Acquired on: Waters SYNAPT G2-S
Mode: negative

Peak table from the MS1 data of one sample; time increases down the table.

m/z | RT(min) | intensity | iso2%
195.913 | 5.62 | 9.4e2 | -
385.169 | 5.62 | 8.1e2 | -
111.009 | 5.62 | 2.1e2 | -
423.126 | 5.70 | 7.8e2 | -
253.144 | 5.70 | 7.2e2 | -
194.905 | 5.70 | 3.8e2 | -
271.874 | 5.70 | 2.8e2 | -
375.165 | 5.76 | 8.8e2 | -
391.159 | 5.76 | 5.4e2 | -
190.929 | 5.76 | 4.9e2 | -
465.136 | 5.76 | 4.0e2 | -
451.157 | 5.82 | 8.1e2 | -
402.183 | 5.82 | 3.9e2 | -
157.013 | 5.82 | 3.4e2 | -
199.134 | 5.90 | 8.0e2 | -
253.107 | 5.90 | 7.9e2 | -
187.097 | 5.90 | 3.0e2 | -
435.222 | 5.96 | 6.5e2 | -
245.139 | 5.96 | 6.4e2 | -
479.155 | 5.96 | 5.1e2 | -
445.171 | 5.96 | 5.0e2 | -
401.180 | 6.04 | 1.0e3 | -
285.133 | 6.04 | 1.0e3 | -
429.135 | 6.04 | 8.9e2 | -
348.148 | 6.04 | 6.5e2 | -
385.222 | 6.04 | 4.8e2 | -
602.223 | 6.10 | 7.4e2 | -
139.113 | 6.10 | 4.8e2 | -
457.169 | 6.10 | 4.7e2 | -
317.196 | 6.10 | 4.1e2 | -
293.138 | 6.18 | 1.1e3 | -
386.152 | 6.18 | 7.7e2 | -
245.080 | 6.18 | 6.8e2 | -
257.175 | 6.23 | 1.2e3 | -
473.202 | 6.23 | 6.1e2 | -
595.265 | 6.23 | 4.4e2 | -
287.149 | 6.29 | 1.2e3 | -
487.216 | 6.29 | 1.2e3 | -
510.239 | 6.29 | 9.8e2 | -
471.160 | 6.29 | 8.9e2 | -
241.144 | 6.29 | 5.3e2 | -
297.170 | 6.37 | 1.1e3 | -
213.149 | 6.37 | 1.0e3 | -
285.170 | 6.37 | 9.5e2 | -
276.127 | 6.37 | 6.0e2 | -
543.240 | 6.37 | 4.4e2 | -
531.279 | 6.43 | 1.1e3 | -
579.241 | 6.43 | 9.4e2 | -
279.121 | 6.43 | 7.8e2 | -
707.250 | 6.43 | 7.8e2 | -
501.233 | 6.43 | 6.4e2 | -
462.240 | 6.43 | 4.1e2 | -
131.035 | 6.51 | 1.0e3 | -
211.133 | 6.51 | 1.0e3 | -
479.190 | 6.51 | 1.0e3 | -
157.014 | 6.51 | 9.8e2 | -
291.121 | 6.51 | 9.4e2 | -
524.217 | 6.51 | 9.2e2 | -
533.293 | 6.51 | 8.4e2 | -
327.217 | 6.51 | 7.7e2 | -
299.149 | 6.51 | 5.0e2 | -
545.259 | 6.51 | 3.5e2 | -
473.100 | 6.57 | 9.7e2 | -
417.176 | 6.57 | 8.4e2 | -
301.166 | 6.57 | 7.5e2 | -
329.196 | 6.57 | 6.1e2 | -
555.277 | 6.57 | 4.0e2 | -
485.270 | 6.57 | 3.7e2 | -
581.297 | 6.65 | 1.1e3 | -
449.274 | 6.65 | 1.0e3 | -
485.237 | 6.65 | 9.9e2 | -
488.191 | 6.65 | 9.4e2 | -
513.234 | 6.65 | 6.3e2 | -
435.166 | 6.71 | 1.1e3 | -
185.118 | 6.71 | 8.5e2 | -
349.200 | 6.77 | 1.1e3 | -
346.170 | 6.77 | 1.0e3 | -
281.621 | 6.77 | 7.8e2 | -
495.184 | 6.77 | 7.4e2 | -
392.201 | 6.77 | 6.1e2 | -
475.253 | 6.77 | 5.6e2 | -
501.267 | 6.77 | 5.5e2 | -
519.315 | 6.77 | 5.0e2 | -
311.186 | 6.77 | 4.3e2 | -
503.283 | 6.77 | 3.2e2 | -
330.138 | 6.85 | 6.9e2 | -
353.198 | 6.85 | 6.5e2 | -
323.185 | 6.85 | 3.9e2 | -
441.248 | 6.85 | 3.8e2 | -
371.242 | 6.85 | 3.3e2 | -
232.059 | 6.91 | 1.2e3 | -
401.216 | 6.91 | 9.8e2 | -
537.266 | 6.91 | 8.5e2 | -
553.263 | 6.91 | 3.6e2 | -
475.291 | 6.91 | 2.7e2 | -
539.283 | 6.99 | 8.6e2 | -
499.251 | 6.99 | 7.6e2 | -
445.242 | 7.05 | 1.1e3 | -
341.196 | 7.05 | 9.9e2 | -
238.579 | 7.05 | 8.6e2 | -
